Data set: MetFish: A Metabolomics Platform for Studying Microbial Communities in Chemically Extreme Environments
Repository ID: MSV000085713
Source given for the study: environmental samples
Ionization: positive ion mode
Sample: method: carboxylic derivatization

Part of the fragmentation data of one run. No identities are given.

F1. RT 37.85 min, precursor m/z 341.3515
| m/z | rel. int. |
|---|---|
| 296.2940 | 100 |
| 341.3518 | 25 |
| 297.2973 | 11 |

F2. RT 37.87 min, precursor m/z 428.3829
| m/z | rel. int. |
|---|---|
| 296.2943 | 100 |
| 129.1022 | 67 |
| 367.3313 | 22 |
| 297.2979 | 8 |

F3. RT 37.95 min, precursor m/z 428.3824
| m/z | rel. int. |
|---|---|
| 296.2943 | 100 |
| 129.1022 | 68 |
| 367.3312 | 17 |
| 297.2975 | 10 |

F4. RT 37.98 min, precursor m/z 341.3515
| m/z | rel. int. |
|---|---|
| 296.2937 | 100 |
| 341.3514 | 26 |
| 297.2971 | 10 |

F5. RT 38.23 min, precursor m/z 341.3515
| m/z | rel. int. |
|---|---|
| 296.2939 | 100 |
| 341.3516 | 27 |
| 297.2972 | 10 |

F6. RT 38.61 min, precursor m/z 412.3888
| m/z | rel. int. |
|---|---|
| 296.2939 | 100 |
| 341.3523 | 41 |
| 129.1021 | 12 |
| 297.2958 | 4 |

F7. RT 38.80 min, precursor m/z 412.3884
| m/z | rel. int. |
|---|---|
| 296.2942 | 100 |
| 341.3517 | 57 |
| 129.1020 | 14 |
| 297.2979 | 9 |
| 342.3542 | 8 |

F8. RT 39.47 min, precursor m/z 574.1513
| m/z | rel. int. |
|---|---|
| 116.0529 | 100 |
| 172.1152 | 94 |
| 204.0875 | 53 |
| 57.0705 | 51 |
| 59.9909 | 31 |
| 236.0592 | 23 |
| 89.0423 | 15 |
| 128.1431 | 10 |
| 55.0550 | 8 |

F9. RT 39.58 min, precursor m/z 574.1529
| m/z | rel. int. |
|---|---|
| 116.0529 | 100 |
| 172.1152 | 83 |
| 204.0870 | 51 |
| 57.0705 | 41 |
| 236.0587 | 27 |
| 59.9908 | 18 |
| 89.0423 | 12 |

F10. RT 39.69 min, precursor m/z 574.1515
| m/z | rel. int. |
|---|---|
| 116.0529 | 100 |
| 172.1151 | 82 |
| 57.0706 | 46 |
| 204.0874 | 41 |
| 59.9908 | 14 |
| 236.0587 | 14 |
| 89.0425 | 7 |
| 353.8346 | 6 |
| 128.1439 | 6 |

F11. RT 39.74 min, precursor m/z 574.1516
| m/z | rel. int. |
|---|---|
| 116.0530 | 100 |
| 172.1152 | 92 |
| 57.0706 | 38 |
| 204.0874 | 36 |
| 236.0594 | 24 |
| 59.9909 | 22 |
| 89.0424 | 7 |
| 128.1427 | 6 |
| 55.0551 | 6 |
| 487.3584 | 5 |
| 487.4261 | 5 |
| 183.2115 | 4 |

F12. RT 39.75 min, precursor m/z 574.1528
| m/z | rel. int. |
|---|---|
| 116.0530 | 100 |
| 172.1152 | 94 |
| 57.0705 | 54 |
| 204.0871 | 46 |
| 59.9909 | 26 |
| 236.0589 | 24 |
| 89.0423 | 14 |
| 128.1431 | 10 |
| 55.0549 | 9 |
| 173.1183 | 5 |
| 130.0685 | 5 |
